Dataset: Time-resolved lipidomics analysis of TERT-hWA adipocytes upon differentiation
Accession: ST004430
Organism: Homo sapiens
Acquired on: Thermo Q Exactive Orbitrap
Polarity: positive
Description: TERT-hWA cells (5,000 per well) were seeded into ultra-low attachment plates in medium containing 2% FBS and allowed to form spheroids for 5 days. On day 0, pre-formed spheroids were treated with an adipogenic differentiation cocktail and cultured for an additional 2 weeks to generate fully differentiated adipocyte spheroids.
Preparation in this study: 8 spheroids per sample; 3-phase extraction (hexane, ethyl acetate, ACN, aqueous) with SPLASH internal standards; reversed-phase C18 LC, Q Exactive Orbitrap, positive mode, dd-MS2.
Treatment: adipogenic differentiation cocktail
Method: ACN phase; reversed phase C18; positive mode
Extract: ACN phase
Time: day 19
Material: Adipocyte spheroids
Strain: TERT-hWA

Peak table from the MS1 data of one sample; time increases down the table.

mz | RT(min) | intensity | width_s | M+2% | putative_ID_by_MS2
448.3216 | 5.32 | 2.7e5 | 11 | - |
615.4561 | 5.36 | 7.5e5 | 11 | - |
628.1956 | 5.36 | 6.8e5 | 13 | 38 |
593.4430 | 5.40 | 6.1e5 | 14 | - |
568.4793 | 5.40 | 2.7e5 | 8 | - | C30H66NO8+
284.2951 | 5.45 | 6.8e5 | 16 | - |
634.4476 | 5.45 | 4.4e5 | 11 | - |
571.4298 | 5.50 | 5.7e5 | 11 | - |
571.3794 | 5.50 | 2.3e5 | 11 | - |
549.4168 | 5.54 | 5.3e5 | 14 | - |
524.4528 | 5.54 | 2.0e5 | 11 | - |
803.5442 | 5.59 | 7.3e5 | 35 | 16 |
413.2668 | 5.63 | 1.0e7 | 73 | 4 |
429.2410 | 5.63 | 2.6e6 | 73 | 6 |
527.4037 | 5.63 | 4.1e5 | 14 | - |
454.2936 | 5.63 | 4.0e5 | 78 | - |
436.3428 | 5.68 | 2.4e7 | 51 | 5 | C26H46NO4+
391.2848 | 5.68 | 2.3e7 | 49 | - |
505.3904 | 5.68 | 2.9e5 | 11 | - |
492.4056 | 5.72 | 7.3e5 | 19 | - |
422.3271 | 5.72 | 4.5e5 | 67 | - |
478.3901 | 5.72 | 4.5e5 | 25 | - |
545.3401 | 5.72 | 3.9e5 | 51 | - |
300.8958 | 5.72 | 3.0e5 | 457 | - |
450.3584 | 5.72 | 2.6e5 | 49 | - |
560.4237 | 5.72 | 2.5e5 | 51 | - |
562.3666 | 5.77 | 2.8e5 | 54 | - |
483.3775 | 5.77 | 2.5e5 | 11 | - |
416.3740 | 5.81 | 1.0e7 | 14 | 4 |
371.3161 | 5.81 | 7.5e6 | 14 | 3 | Di(2-ethylhexyl) adipate, C22H42O4 [M+H]+
393.2983 | 5.81 | 4.8e6 | 14 | 3 |
388.3429 | 5.81 | 3.5e6 | 14 | 3 | C22H46NO4+
590.3979 | 5.81 | 5.3e5 | 49 | 9 |
402.3583 | 5.81 | 2.6e5 | 16 | - |
504.3610 | 5.86 | 3.5e6 | 54 | 6 |
409.2722 | 5.86 | 6.4e5 | 14 | - |
783.5755 | 5.86 | 3.1e5 | 11 | - |
449.3243 | 5.86 | 2.7e5 | 22 | - |
368.8832 | 5.86 | 2.5e5 | 443 | - |
478.1788 | 6.08 | 2.3e5 | 49 | 28 |
476.3297 | 6.17 | 2.2e6 | 54 | 6 |
459.3030 | 6.22 | 7.1e5 | 54 | 6 |
497.2591 | 6.22 | 2.1e5 | 43 | - |
481.2850 | 6.26 | 7.2e5 | 46 | - |
702.2147 | 6.26 | 4.9e5 | 13 | 44 |
368.4257 | 6.31 | 3.6e5 | 43 | - |
983.5663 | 6.31 | 2.5e5 | 19 | 24 |
464.3744 | 6.44 | 1.4e6 | 78 | 5 |
419.3163 | 6.44 | 1.4e6 | 59 | 4 |
441.2983 | 6.44 | 1.2e6 | 59 | 5 |
457.2723 | 6.44 | 3.0e5 | 56 | - |
548.3876 | 6.62 | 1.2e6 | 11 | - |
503.3296 | 6.62 | 8.1e5 | 11 | - |
520.3562 | 6.62 | 5.4e5 | 8 | - |
312.3266 | 6.84 | 2.5e5 | 48 | - |
338.3422 | 6.93 | 1.2e6 | 13 | - | FA 22:1 amide, C22H43NO [M+H]+
478.3902 | 6.93 | 6.1e5 | 45 | 5 |
455.3140 | 6.93 | 5.5e5 | 32 | - |
433.3322 | 6.93 | 5.4e5 | 40 | - |
824.5300 | 6.93 | 2.1e5 | 11 | - | PI 32:2, C41H75O13P [M+NH4]+
575.3744 | 7.06 | 1.9e5 | 11 | - |
352.8980 | 7.15 | 4.2e5 | 377 | - |
612.1646 | 7.15 | 2.1e5 | 24 | 37 |
552.1979 | 7.20 | 9.6e5 | 27 | 32 |
776.2337 | 7.20 | 3.7e5 | 11 | 51 |
702.5082 | 7.37 | 5.0e5 | 21 | 11 | PC 30:2, C38H72NO8P [M+H]+
556.8609 | 7.42 | 2.6e5 | 347 | - |
447.3476 | 7.51 | 4.6e6 | 40 | 5 |
469.3298 | 7.51 | 4.2e6 | 37 | 5 |
492.4057 | 7.51 | 3.9e6 | 40 | 6 |
485.3037 | 7.51 | 1.0e6 | 37 | 7 |
420.8856 | 7.51 | 4.6e5 | 369 | - |
488.8733 | 7.51 | 3.3e5 | 358 | - |
624.8483 | 7.51 | 2.1e5 | 313 | - |
576.4059 | 7.77 | 3.4e5 | 11 | - |
425.3634 | 7.82 | 4.0e5 | 48 | - |
483.3455 | 7.95 | 5.1e5 | 35 | 7 |
461.3634 | 7.95 | 5.0e5 | 35 | - |
506.4216 | 7.95 | 4.9e5 | 35 | 7 | C31H56NO4+
852.5613 | 7.95 | 4.5e5 | 13 | 18 | PI 34:2, C43H79O13P [M+NH4]+
470.4214 | 7.95 | 3.4e5 | 48 | - |
826.5455 | 7.99 | 1.2e6 | 11 | 14 | PI 32:1, C41H77O13P [M+NH4]+
549.4889 | 7.99 | 3.9e5 | 11 | - | C35H66O5 [M+H-H2O]+
831.5009 | 7.99 | 3.0e5 | 11 | - | C41H77O13P [M+Na]+
809.5189 | 7.99 | 2.6e5 | 11 | - | C41H77O13P [M+H]+
876.5614 | 8.04 | 3.2e5 | 13 | 14 |
516.4270 | 8.22 | 3.1e5 | 21 | - | C29H54O6 [M+NH4]+
521.3823 | 8.22 | 2.5e5 | 21 | - | C29H54O6 [M+Na]+
850.2524 | 8.22 | 2.2e5 | 11 | 67 |
734.4980 | 8.26 | 1.1e6 | 16 | 13 | PS 32:1, C38H72NO10P [M+H]+
462.3623 | 8.35 | 2.7e5 | 21 | - |
467.3174 | 8.35 | 2.0e5 | 19 | - |
626.2165 | 8.39 | 1.3e6 | 16 | 36 |
675.5445 | 8.48 | 4.6e5 | 21 | 10 | C37H75N2O6P [M+H]+
847.6045 | 8.48 | 3.9e5 | 13 | - |
678.5078 | 8.53 | 4.6e5 | 21 | 10 | PC 28:0, C36H72NO8P [M+H]+
553.3906 | 8.53 | 3.7e5 | 13 | - |
531.4084 | 8.53 | 2.3e5 | 13 | - |
730.5389 | 8.57 | 1.7e7 | 24 | 12 | C40H77NO8P+
780.5543 | 8.57 | 4.7e5 | 21 | - | PC 36:5, C44H78NO8P [M+H]+
701.5602 | 8.61 | 4.4e5 | 27 | 10 | SM 34:2;O2, C39H77N2O6P [M+H]+
704.5234 | 8.66 | 6.4e6 | 27 | 11 | C38H75NO8P+
752.5205 | 8.70 | 1.1e6 | 24 | - | C40H76NO8P [M+Na]+
726.5054 | 8.70 | 5.3e5 | 24 | 11 | C38H74NNaO8P+
820.5082 | 8.70 | 2.3e5 | 24 | 16 |
759.5882 | 8.75 | 4.3e6 | 13 | 11 |
688.4922 | 8.75 | 3.2e6 | 13 | 9 |
570.5480 | 8.75 | 1.1e6 | 13 | 8 |
764.5437 | 8.75 | 8.4e5 | 13 | 11 |
742.5618 | 8.75 | 5.8e5 | 13 | - |
786.5256 | 8.75 | 4.3e5 | 13 | - |
755.5576 | 8.75 | 4.0e5 | 16 | - |
710.4740 | 8.75 | 3.1e5 | 13 | - |
758.5836 | 8.75 | 2.9e5 | 13 | - |
662.4765 | 8.79 | 3.0e5 | 19 | - |
1194.8202 | 8.84 | 2.4e5 | 11 | 36 |
756.5552 | 8.92 | 5.6e5 | 61 | - | PC 34:3, C42H78NO8P [M+H]+
780.5549 | 9.10 | 6.1e5 | 21 | - | PC 36:5, C44H78NO8P [M+H]+
880.5922 | 9.10 | 2.2e5 | 13 | 20 | PI 36:2, C45H83O13P [M+NH4]+
854.5766 | 9.15 | 1.4e6 | 13 | 14 | PI 34:1, C43H81O13P [M+NH4]+
577.5199 | 9.15 | 4.2e5 | 13 | - | C37H69O4+
859.5318 | 9.15 | 4.1e5 | 13 | - | C43H81O13P [M+Na]+
837.5499 | 9.15 | 3.0e5 | 13 | - |
881.5138 | 9.15 | 2.3e5 | 13 | - |
689.5600 | 9.19 | 2.5e5 | 24 | - |
738.5081 | 9.24 | 3.5e5 | 14 | - | C41H73NO8P+
718.5392 | 9.28 | 3.0e5 | 24 | - |
559.4344 | 9.42 | 2.7e5 | 13 | - |
762.5292 | 9.46 | 8.3e5 | 19 | 10 | PS 34:1, C40H76NO10P [M+H]+
544.4582 | 9.46 | 2.5e5 | 16 | - | C31H58O6 [M+NH4]+
549.4137 | 9.46 | 2.1e5 | 16 | - | C31H58O6 [M+Na]+
752.4898 | 9.51 | 1.0e6 | 11 | 17 |
353.2479 | 9.51 | 3.5e5 | 11 | - |
547.4003 | 9.51 | 3.4e5 | 11 | - |
569.3823 | 9.51 | 2.9e5 | 11 | - |
443.2799 | 9.51 | 2.6e5 | 11 | - |
383.2221 | 9.51 | 1.9e5 | 11 | - |
700.2353 | 9.55 | 6.6e5 | 13 | 49 |
806.5703 | 9.55 | 4.9e5 | 24 | - | PC 38:6, C46H80NO8P [M+H]+
255.0591 | 9.60 | 2.0e5 | 297 | - |
498.9021 | 9.64 | 5.5e5 | 324 | - |
566.8896 | 9.64 | 4.0e5 | 302 | - |
634.8771 | 9.64 | 2.7e5 | 246 | - |
536.1661 | 9.68 | 1.7e6 | 19 | 31 |
764.5212 | 9.73 | 2.7e5 | 16 | - |
828.6147 | 9.82 | 3.8e5 | 22 | 15 |
738.6465 | 9.86 | 1.8e7 | 22 | 11 |
758.5689 | 9.86 | 1.5e7 | 27 | 12 | C42H81NO8P+
703.5754 | 9.86 | 7.7e6 | 22 | 12 |
760.6282 | 9.86 | 2.6e6 | 24 | 13 |
780.5509 | 9.86 | 1.6e6 | 30 | - | C42H80NO8P [M+Na]+
725.5574 | 9.86 | 1.1e6 | 24 | 13 |
737.6402 | 9.86 | 7.7e5 | 22 | - |
728.5210 | 9.86 | 3.6e5 | 27 | - |
848.5391 | 9.86 | 3.5e5 | 30 | 18 |
722.5118 | 9.86 | 2.2e5 | 13 | - |
740.0436 | 9.86 | 2.0e5 | 22 | - |
732.5543 | 9.91 | 1.7e8 | 24 | 12 |
706.5386 | 9.91 | 3.6e6 | 24 | 10 | PC 30:0, C38H76NO8P [M+H]+
782.5691 | 9.91 | 2.5e6 | 22 | - |
755.0371 | 9.91 | 1.7e6 | 24 | - |
743.5444 | 9.91 | 1.1e6 | 16 | - |
890.5096 | 9.91 | 6.1e5 | 22 | 17 |
757.5822 | 9.91 | 4.7e5 | 22 | - |
958.4997 | 9.91 | 2.7e5 | 22 | - |
739.5963 | 9.91 | 2.7e5 | 22 | - |
804.5522 | 9.91 | 2.6e5 | 22 | - |
1120.3097 | 9.91 | 2.0e5 | 14 | - |
822.5229 | 9.95 | 4.4e6 | 24 | 12 |
808.5847 | 9.95 | 1.3e6 | 24 | - |
732.6416 | 9.95 | 3.8e5 | 24 | - |
839.5111 | 9.95 | 2.7e5 | 24 | - |
768.0435 | 9.95 | 2.5e5 | 24 | - |
788.5255 | 9.95 | 2.4e5 | 22 | - |
732.4475 | 9.95 | 2.2e5 | 22 | - |
754.5352 | 10.00 | 2.0e7 | 24 | 11 |
812.4932 | 10.00 | 4.2e5 | 24 | 38 |
716.5234 | 10.04 | 4.1e6 | 16 | 11 | PE 34:2, C39H74NO8P [M+H]+
770.5088 | 10.04 | 1.1e6 | 24 | 13 |
738.5032 | 10.04 | 5.4e5 | 16 | - |
760.4849 | 10.04 | 2.0e5 | 13 | - |
690.5074 | 10.09 | 2.3e7 | 14 | 10 |
740.5218 | 10.09 | 3.0e6 | 14 | 13 | C41H75NO8P+
712.4894 | 10.09 | 2.9e6 | 16 | 10 |
734.4721 | 10.09 | 9.0e5 | 14 | 8 |
766.5381 | 10.09 | 6.7e5 | 16 | 27 | C43H77NO8P+
762.5000 | 10.09 | 3.8e5 | 14 | - |
802.4586 | 10.09 | 3.7e5 | 19 | - |
744.5042 | 10.09 | 2.7e5 | 11 | - |
870.4444 | 10.09 | 2.3e5 | 14 | - |
509.5048 | 10.36 | 6.4e5 | 16 | - | C32H65N2O2+
554.5623 | 10.36 | 2.7e5 | 16 | - |
531.4867 | 10.36 | 2.6e5 | 14 | - |
765.0648 | 10.45 | 3.7e5 | 19 | - |
753.5432 | 10.50 | 8.9e5 | 27 | - |
753.6707 | 10.50 | 6.0e5 | 27 | - |
705.5918 | 10.50 | 4.4e5 | 25 | - |
753.7055 | 10.50 | 3.4e5 | 25 | - |
979.5584 | 10.50 | 2.6e5 | 22 | - |
772.5846 | 10.50 | 2.0e5 | 38 | - |
